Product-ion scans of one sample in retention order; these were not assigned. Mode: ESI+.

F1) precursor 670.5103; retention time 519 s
vs, over 50%: m/z 283.261
s, 15 to 50%: m/z 163.075; 337.100; 365.129
m, 4 to 15%: m/z 87.039; 119.051; 125.055; 131.078; 144.077; 157.099; 177.107; 284.265; 300.068; 303.118; 325.188; 331.203; 366.142; 389.252; 447.299; 452.296; 667.417; 667.457

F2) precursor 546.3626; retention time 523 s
vs, over 50%: m/z 223.056; 251.053
s, 15 to 50%: m/z 177.052; 179.067; 195.062; 207.064; 269.063; 337.104; 338.102
m, 4 to 15%: m/z 151.031; 151.072; 167.102; 178.058; 205.045; 241.065; 252.055; 267.123; 279.120; 297.138; 307.117; 325.121; 543.384

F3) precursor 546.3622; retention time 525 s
vs, over 50%: m/z 223.056; 251.053; 337.105
s, 15 to 50%: m/z 177.052; 179.067; 195.063; 207.064; 269.061; 543.385; 544.388
m, 4 to 15%: m/z 151.072; 180.068; 205.046; 221.115; 224.060; 241.067; 252.056; 270.069; 279.123; 297.132; 307.118; 325.122

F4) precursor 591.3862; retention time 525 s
vs, over 50%: m/z 411.360
s, 15 to 50%: m/z 412.361; 589.406
m, 4 to 15%: m/z 81.064; 121.059; 121.088; 149.130; 154.090; 159.112; 162.095; 175.148; 177.135; 262.999; 271.202; 313.284; 335.215; 337.101; 393.346; 453.338; 588.418; 589.353; 589.461

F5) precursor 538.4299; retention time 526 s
vs, over 50%: m/z 283.260
s, 15 to 50%: m/z 284.265
m, 4 to 15%: m/z 211.090; 285.262; 336.216; 535.349; 536.343
w, up to 4%: m/z 89.057; 105.028; 133.082; 153.120; 165.131; 177.124; 207.067; 209.074; 217.164; 223.068; 232.899; 326.188; 333.242; 403.275; 475.321

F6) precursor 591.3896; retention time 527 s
vs, over 50%: m/z 411.361
s, 15 to 50%: m/z 412.365
m, 4 to 15%: m/z 81.064; 119.085; 133.096; 157.101; 159.113; 172.096; 172.134; 191.144; 211.138; 279.229; 302.248; 337.102; 365.138; 413.377; 443.267; 572.438; 588.371; 589.363; 589.403; 591.388

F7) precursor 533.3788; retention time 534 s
vs, over 50%: m/z 533.381
s, 15 to 50%: m/z 219.059; 335.218; 493.332; 531.323; 531.370
m, 4 to 15%: m/z 107.079; 143.100; 151.107; 211.094; 221.112; 224.031; 233.111; 234.115; 275.087; 277.211; 309.278; 321.235; 333.205; 340.292; 465.293; 491.301

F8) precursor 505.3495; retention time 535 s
vs, over 50%: m/z 505.345
m, 4 to 15%: m/z 149.052; 162.096; 165.093; 167.073; 175.089; 219.167; 225.117; 231.124; 239.231; 251.232; 280.254; 309.281; 323.255; 343.198; 363.255; 447.330; 463.322; 465.327; 486.375; 503.332; 503.362

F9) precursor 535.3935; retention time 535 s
vs, over 50%: m/z 533.382; 535.387
s, 15 to 50%: m/z 195.098; 229.193; 283.261; 325.273; 335.217; 533.351
m, 4 to 15%: m/z 95.079; 107.079; 127.104; 137.094; 147.113; 205.139; 211.092; 211.131; 219.024; 283.176; 317.164; 344.263; 492.341; 493.315

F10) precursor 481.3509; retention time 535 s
vs, over 50%: m/z 481.348
s, 15 to 50%: m/z 337.102
m, 4 to 15%: m/z 107.047; 127.058; 137.128; 145.096; 147.114; 187.096; 207.100; 219.183; 237.163; 267.119; 276.200; 283.264; 293.210; 390.296; 421.332; 464.375; 465.335; 478.354; 479.311; 479.423

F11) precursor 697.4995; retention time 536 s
vs, over 50%: m/z 175.129; 233.172
s, 15 to 50%: m/z 117.086; 137.101; 157.119; 291.211; 323.218; 349.257; 368.268; 377.324; 389.249; 421.285; 423.128; 447.287; 479.198; 483.341; 505.320; 621.414; 694.465; 695.433; 695.473; 695.512

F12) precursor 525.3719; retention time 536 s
vs, over 50%: m/z 525.377
s, 15 to 50%: m/z 523.362
m, 4 to 15%: m/z 121.109; 126.091; 137.131; 146.102; 161.089; 215.144; 215.178; 217.151; 232.174; 265.242; 293.206; 309.207; 313.275; 363.312; 387.303; 463.317; 489.361; 508.443; 523.403
w, up to 4%: m/z 260.151

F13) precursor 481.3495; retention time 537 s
vs, over 50%: m/z 481.352
m, 4 to 15%: m/z 95.081; 175.108; 311.279; 337.110; 463.327; 478.350; 479.405
w, up to 4%: m/z 95.043; 134.101; 135.106; 137.129; 140.061; 145.098; 147.116; 149.100; 173.127; 233.146; 259.168; 266.116; 421.286; 479.340

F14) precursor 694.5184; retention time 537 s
vs, over 50%: m/z 175.130; 233.172; 337.103
s, 15 to 50%: m/z 117.086; 157.121; 173.113; 176.136; 186.124; 204.153; 215.142; 291.218; 313.192; 331.214; 338.110; 349.254; 407.304; 505.325; 563.372; 691.468; 691.510; 692.478
m, 4 to 15%: m/z 197.114

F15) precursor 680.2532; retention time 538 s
vs, over 50%: m/z 365.134
s, 15 to 50%: m/z 337.103; 366.137
m, 4 to 15%: m/z 338.106
w, up to 4%: m/z 339.105; 367.142; 677.451

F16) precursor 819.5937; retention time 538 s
vs, over 50%: m/z 421.292
s, 15 to 50%: m/z 422.294
m, 4 to 15%: m/z 337.104; 365.139; 423.309; 424.317; 478.358; 505.349; 817.523
w, up to 4%: m/z 175.131; 277.205; 338.103; 366.137; 385.235; 416.245; 420.343; 442.335; 475.339; 476.346; 507.348; 636.596; 815.492

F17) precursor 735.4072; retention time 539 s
vs, over 50%: m/z 337.102
s, 15 to 50%: m/z 338.106
m, 4 to 15%: m/z 421.291; 423.302; 732.429; 732.517; 733.467; 733.498
w, up to 4%: m/z 131.084; 183.097; 205.154; 230.050; 238.154; 277.179; 339.103; 365.134; 366.134; 394.245; 422.283; 731.467; 731.531; 732.472

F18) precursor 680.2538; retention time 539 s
vs, over 50%: m/z 365.134
s, 15 to 50%: m/z 337.103; 366.138
m, 4 to 15%: m/z 338.106
w, up to 4%: m/z 199.132; 339.110; 677.428; 678.449

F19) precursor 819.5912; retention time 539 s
vs, over 50%: m/z 421.290
s, 15 to 50%: m/z 422.292; 423.308; 817.541
m, 4 to 15%: m/z 164.921; 217.079; 222.876; 303.225; 311.296; 337.106; 337.240; 424.315; 437.304; 439.337; 441.335; 449.327; 465.318; 467.339; 477.326; 478.337; 505.318; 507.362

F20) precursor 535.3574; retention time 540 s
vs, over 50%: m/z 535.363
s, 15 to 50%: m/z 319.223; 335.216; 533.381
m, 4 to 15%: m/z 110.098; 123.111; 169.075; 185.114; 212.102; 213.125; 219.201; 229.161; 253.311; 273.184; 342.295; 371.230; 391.206; 392.283; 419.318; 421.286; 491.347; 496.448

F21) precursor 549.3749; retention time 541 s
vs, over 50%: m/z 549.377
s, 15 to 50%: m/z 337.106; 547.357
m, 4 to 15%: m/z 139.110; 151.070; 152.081; 153.022; 165.128; 191.177; 195.134; 209.117; 251.052; 270.065; 303.309; 314.218; 338.106; 409.342; 452.273; 477.261; 492.344; 495.249; 546.379

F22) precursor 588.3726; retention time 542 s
vs, over 50%: m/z 209.005; 237.000; 255.011; 305.243
s, 15 to 50%: m/z 190.993
m, 4 to 15%: m/z 97.096; 123.038; 134.104; 151.035; 172.126; 193.084; 197.000; 238.006; 254.979; 266.253; 285.278; 291.115; 291.188; 306.246; 311.071; 401.354; 585.370

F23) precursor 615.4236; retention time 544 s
vs, over 50%: m/z 317.170
s, 15 to 50%: m/z 318.170; 319.176; 337.103; 427.354; 615.422
m, 4 to 15%: m/z 121.098; 130.092; 135.113; 179.178; 189.159; 197.085; 257.048; 261.116; 285.025; 315.154; 446.728; 473.255; 557.400; 595.391; 612.418; 613.419

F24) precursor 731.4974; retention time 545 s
vs, over 50%: m/z 337.103; 731.491
s, 15 to 50%: m/z 365.128; 415.251; 415.306; 728.495; 728.996; 729.514
m, 4 to 15%: m/z 127.141; 267.155; 283.815; 293.260; 307.148; 327.225; 338.108; 365.171; 366.210; 401.220; 417.262; 459.282; 729.415; 729.448

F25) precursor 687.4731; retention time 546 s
vs, over 50%: m/z 687.467
s, 15 to 50%: m/z 337.102; 449.317; 685.434; 685.485
m, 4 to 15%: m/z 115.070; 134.113; 145.096; 175.131; 189.119; 227.126; 228.127; 233.180; 254.140; 373.222; 377.200; 397.220; 415.231; 509.366; 523.225; 572.392; 684.506

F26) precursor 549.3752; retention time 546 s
vs, over 50%: m/z 337.103; 547.361; 549.372
s, 15 to 50%: m/z 113.052; 199.130; 209.073; 547.316
m, 4 to 15%: m/z 97.098; 109.096; 153.081; 161.128; 175.150; 218.110; 242.155; 297.283; 305.167; 307.226; 320.222; 340.290; 393.186; 397.354; 435.336

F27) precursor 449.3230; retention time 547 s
vs, over 50%: m/z 449.322
m, 4 to 15%: m/z 173.132; 187.106; 187.146; 191.101; 207.203; 212.097; 234.155; 249.075; 255.209; 259.034; 273.254; 277.149; 277.175; 293.188; 293.213; 327.313; 339.295; 340.303; 407.274; 418.237; 446.311

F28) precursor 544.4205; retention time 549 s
vs, over 50%: m/z 227.124; 339.289; 509.381
s, 15 to 50%: m/z 125.092; 189.107; 245.135; 337.107; 340.292
m, 4 to 15%: m/z 79.047; 97.096; 126.095; 150.057; 153.183; 163.142; 171.103; 189.153; 191.174; 228.125; 231.100; 233.076; 251.054; 338.120

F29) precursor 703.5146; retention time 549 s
vs, over 50%: m/z 365.135; 540.461; 542.441
s, 15 to 50%: m/z 337.105; 338.105; 377.322; 541.460; 543.446; 701.445; 701.511; 703.515
m, 4 to 15%: m/z 117.088; 157.118; 175.130; 233.178; 291.216; 366.143; 380.247; 447.292; 522.450; 544.447; 680.459

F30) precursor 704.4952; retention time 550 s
vs, over 50%: m/z 365.134; 540.459; 542.439
s, 15 to 50%: m/z 541.462; 543.440
m, 4 to 15%: m/z 117.090; 157.119; 175.131; 233.172; 337.095; 338.106; 366.137; 505.333; 522.445; 541.416; 543.485; 544.448; 701.478; 701.513; 702.423; 702.518; 704.490

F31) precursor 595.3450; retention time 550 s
vs, over 50%: m/z 593.327; 595.345
s, 15 to 50%: m/z 199.130; 539.277; 593.431
m, 4 to 15%: m/z 107.083; 125.089; 135.114; 197.081; 197.113; 209.111; 243.155; 245.221; 257.038; 261.131; 283.154; 319.225; 337.092; 337.117; 465.303; 537.265; 538.272

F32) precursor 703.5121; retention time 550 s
vs, over 50%: m/z 365.134; 540.462; 542.441
s, 15 to 50%: m/z 117.089; 337.103; 541.461; 543.443
m, 4 to 15%: m/z 157.117; 175.131; 233.172; 377.324; 425.145; 504.449; 505.340; 522.442; 523.452; 544.447; 563.375; 621.416; 701.416; 701.481; 703.505

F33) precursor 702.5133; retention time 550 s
vs, over 50%: m/z 540.461; 542.441
s, 15 to 50%: m/z 175.130; 337.104; 541.463; 543.448; 702.511
m, 4 to 15%: m/z 163.073; 176.137; 195.119; 233.176; 273.175; 295.225; 365.128; 377.320; 438.282; 447.293; 505.329; 522.446; 679.460; 699.481; 700.496

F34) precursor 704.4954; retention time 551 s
vs, over 50%: m/z 365.135; 542.440
s, 15 to 50%: m/z 117.087; 175.130; 540.458; 541.461; 543.441
m, 4 to 15%: m/z 163.075; 233.173; 337.102; 338.104; 366.140; 389.245; 447.295; 483.347; 563.372; 679.456; 701.424; 701.463; 701.503; 702.419; 702.518

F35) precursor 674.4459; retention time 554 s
vs, over 50%: m/z 305.066; 323.074; 337.103; 365.135; 379.141
s, 15 to 50%: m/z 277.068; 279.117; 324.083; 351.137; 435.201; 509.269; 512.449; 671.467; 672.470
m, 4 to 15%: m/z 163.075; 235.136; 249.067; 305.131; 321.231; 338.116; 375.217; 436.196

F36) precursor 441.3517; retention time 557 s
vs, over 50%: m/z 441.352
m, 4 to 15%: m/z 97.061; 109.095; 121.095; 145.091; 147.077; 180.987; 187.145; 189.163; 199.146; 213.158; 238.187; 275.205; 423.327; 425.328; 439.323
w, up to 4%: m/z 121.135; 135.114; 228.148; 251.161; 354.249; 391.341

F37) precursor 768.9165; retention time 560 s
vs, over 50%: m/z 337.105; 459.320
s, 15 to 50%: m/z 119.049; 133.081; 163.078; 338.103; 437.348; 457.311; 585.485; 603.501; 766.594
m, 4 to 15%: m/z 207.096; 239.094; 251.129; 419.311; 456.352; 495.159; 586.482; 595.436; 602.505; 766.494; 768.909

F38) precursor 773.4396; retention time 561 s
vs, over 50%: m/z 459.321
s, 15 to 50%: m/z 337.104; 460.324
m, 4 to 15%: m/z 338.106; 461.327
w, up to 4%: m/z 477.330; 771.562

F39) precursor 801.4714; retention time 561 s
vs, over 50%: m/z 459.321
s, 15 to 50%: m/z 365.135; 460.324
m, 4 to 15%: m/z 262.250; 337.104; 366.137; 461.324; 799.533; 799.589
w, up to 4%: m/z 184.070; 338.103; 438.342; 457.311; 477.321; 798.571

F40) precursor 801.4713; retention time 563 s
vs, over 50%: m/z 365.134; 459.321
s, 15 to 50%: m/z 366.139; 460.326
m, 4 to 15%: m/z 337.101; 799.583
w, up to 4%: m/z 259.208; 277.217; 367.137; 438.340; 455.342; 459.388; 461.317; 483.330; 485.350; 505.353; 798.570

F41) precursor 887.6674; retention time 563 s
vs, over 50%: m/z 459.321
s, 15 to 50%: m/z 451.335; 460.326
m, 4 to 15%: m/z 133.084; 437.343; 438.346; 449.321; 452.338; 453.338; 461.326; 463.340; 507.362; 546.375; 690.668; 820.611; 883.514; 885.598
w, up to 4%: m/z 97.095; 368.216; 417.206; 473.348; 523.370

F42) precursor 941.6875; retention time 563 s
vs, over 50%: m/z 505.348
s, 15 to 50%: m/z 459.328; 506.354; 507.363
m, 4 to 15%: m/z 205.030; 215.231; 217.190; 229.121; 269.245; 283.263; 311.143; 371.218; 437.343; 460.334; 463.296; 482.387; 483.343; 503.373; 517.399; 613.487; 938.675; 939.680

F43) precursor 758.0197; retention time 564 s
vs, over 50%: m/z 755.557; 758.026
s, 15 to 50%: m/z 175.129; 186.117; 233.173; 251.178; 291.223; 313.197; 331.197; 445.233; 447.294; 503.321; 505.334; 545.363; 560.497; 561.502; 563.377; 679.459; 722.549; 754.542
m, 4 to 15%: m/z 243.209; 756.045

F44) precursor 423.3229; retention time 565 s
vs, over 50%: m/z 423.319
s, 15 to 50%: m/z 162.974; 180.988
m, 4 to 15%: m/z 123.120; 125.093; 134.981; 135.118; 137.128; 152.986; 157.104; 159.113; 177.159; 185.134; 199.001; 208.137; 213.163; 217.188; 225.159; 239.138; 310.232; 378.362; 379.384

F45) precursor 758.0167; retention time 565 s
vs, over 50%: m/z 755.563; 758.019
s, 15 to 50%: m/z 157.099; 175.131; 186.121; 215.144; 261.213; 291.212; 300.289; 365.139; 445.232; 447.288; 505.335; 542.497; 560.502; 561.508; 679.450; 722.558; 723.562
m, 4 to 15%: m/z 197.112; 233.175; 337.103

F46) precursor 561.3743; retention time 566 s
vs, over 50%: m/z 561.377
s, 15 to 50%: m/z 249.105; 559.406
m, 4 to 15%: m/z 97.059; 105.063; 108.084; 109.098; 123.110; 125.131; 161.094; 170.106; 175.131; 177.080; 197.087; 212.068; 227.124; 255.232; 282.267; 313.275; 349.277; 403.202; 559.544

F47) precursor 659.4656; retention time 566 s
vs, over 50%: m/z 657.488; 659.459
s, 15 to 50%: m/z 305.157
m, 4 to 15%: m/z 91.051; 109.095; 151.096; 163.106; 195.100; 201.129; 205.081; 221.084; 229.148; 319.144; 319.184; 364.216; 398.382; 403.184; 405.303; 425.370; 467.369; 590.496; 612.468

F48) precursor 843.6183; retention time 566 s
vs, over 50%: m/z 843.608
s, 15 to 50%: m/z 365.137; 505.355; 531.366; 841.598; 841.643
m, 4 to 15%: m/z 227.128; 228.167; 299.197; 321.240; 337.104; 345.207; 422.341; 425.354; 441.380; 458.330; 485.357; 532.370; 551.296; 700.329; 840.576; 840.647

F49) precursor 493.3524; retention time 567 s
vs, over 50%: m/z 493.350
m, 4 to 15%: m/z 91.049; 95.036; 101.042; 123.080; 132.051; 135.070; 163.105; 171.132; 179.088; 183.113; 195.070; 255.131; 336.255; 337.104; 339.312; 405.283; 453.334; 460.375; 490.366; 491.373

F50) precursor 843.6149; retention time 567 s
vs, over 50%: m/z 843.613
s, 15 to 50%: m/z 133.083; 531.364; 841.612
m, 4 to 15%: m/z 85.061; 89.054; 91.052; 177.113; 251.155; 291.262; 295.210; 321.247; 337.110; 365.130; 386.382; 441.382; 505.356; 645.402; 833.072; 840.529; 840.581; 841.567

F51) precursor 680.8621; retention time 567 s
vs, over 50%: m/z 365.134
s, 15 to 50%: m/z 337.103; 366.138
m, 4 to 15%: m/z 133.079; 147.045; 338.106; 367.141
w, up to 4%: m/z 119.048; 177.109; 189.094; 191.069; 207.100; 251.127; 339.113; 401.218; 405.123; 677.463; 678.456

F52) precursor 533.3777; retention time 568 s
vs, over 50%: m/z 531.368; 533.377
s, 15 to 50%: m/z 143.103; 193.081
m, 4 to 15%: m/z 107.078; 126.058; 133.064; 154.079; 155.104; 157.114; 175.107; 213.107; 235.146; 255.133; 301.224; 315.168; 321.231; 349.274; 403.198; 497.386; 515.328; 515.374

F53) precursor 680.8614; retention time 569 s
vs, over 50%: m/z 365.135
s, 15 to 50%: m/z 337.104; 366.137
m, 4 to 15%: m/z 338.112
w, up to 4%: m/z 677.448; 678.467

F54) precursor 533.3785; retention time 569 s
vs, over 50%: m/z 531.362; 533.378
m, 4 to 15%: m/z 105.035; 127.107; 131.080; 141.125; 159.114; 165.089; 171.113; 185.108; 193.078; 225.153; 249.110; 330.249; 333.208; 347.136; 353.314; 363.299; 387.242; 415.382; 438.190; 497.392

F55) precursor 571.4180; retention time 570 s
vs, over 50%: m/z 571.414
m, 4 to 15%: m/z 135.118; 137.056; 142.090; 150.118; 151.108; 153.060; 161.130; 165.161; 167.110; 171.125; 217.099; 221.039; 233.108; 337.106; 365.124; 387.237; 554.442; 568.395; 569.392; 569.435
w, up to 4%: m/z 95.044

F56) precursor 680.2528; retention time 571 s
vs, over 50%: m/z 365.134
s, 15 to 50%: m/z 337.103; 366.138
m, 4 to 15%: m/z 338.108
w, up to 4%: m/z 339.114; 367.138; 385.237; 677.456; 678.470

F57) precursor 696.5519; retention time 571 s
vs, over 50%: m/z 693.457; 694.457
s, 15 to 50%: m/z 133.081; 197.152; 227.124; 241.178; 379.355; 505.346
m, 4 to 15%: m/z 117.085; 175.093; 219.121; 249.144; 285.200; 311.288; 352.178; 361.235; 373.268; 437.215; 506.342; 509.380; 693.538; 694.360

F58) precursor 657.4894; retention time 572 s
vs, over 50%: m/z 657.482
s, 15 to 50%: m/z 343.222; 655.457
m, 4 to 15%: m/z 99.075; 121.060; 161.122; 189.106; 199.102; 209.099; 217.168; 233.024; 249.154; 257.219; 275.159; 305.162; 319.192; 319.216; 397.382; 511.336; 654.499; 655.405; 655.516

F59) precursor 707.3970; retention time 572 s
vs, over 50%: m/z 365.135; 707.396
s, 15 to 50%: m/z 366.137
m, 4 to 15%: m/z 321.241; 337.100; 577.256; 651.337; 652.330; 705.447; 705.511
w, up to 4%: m/z 199.131; 206.150; 248.993; 295.005; 296.007; 297.010; 313.022; 361.248; 503.331; 505.330; 595.273; 703.453

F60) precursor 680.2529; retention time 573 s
vs, over 50%: m/z 365.134
s, 15 to 50%: m/z 337.103; 366.138
m, 4 to 15%: m/z 227.196; 338.107; 677.452
w, up to 4%: m/z 243.101; 678.412; 678.475

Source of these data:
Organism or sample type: Homo sapiens
Mass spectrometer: maXis
Study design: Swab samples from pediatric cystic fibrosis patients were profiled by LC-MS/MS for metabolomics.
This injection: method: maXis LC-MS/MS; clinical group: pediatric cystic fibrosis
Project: Pediatric CF samples
Keywords: Cystic fibrosis, pediatric
Repository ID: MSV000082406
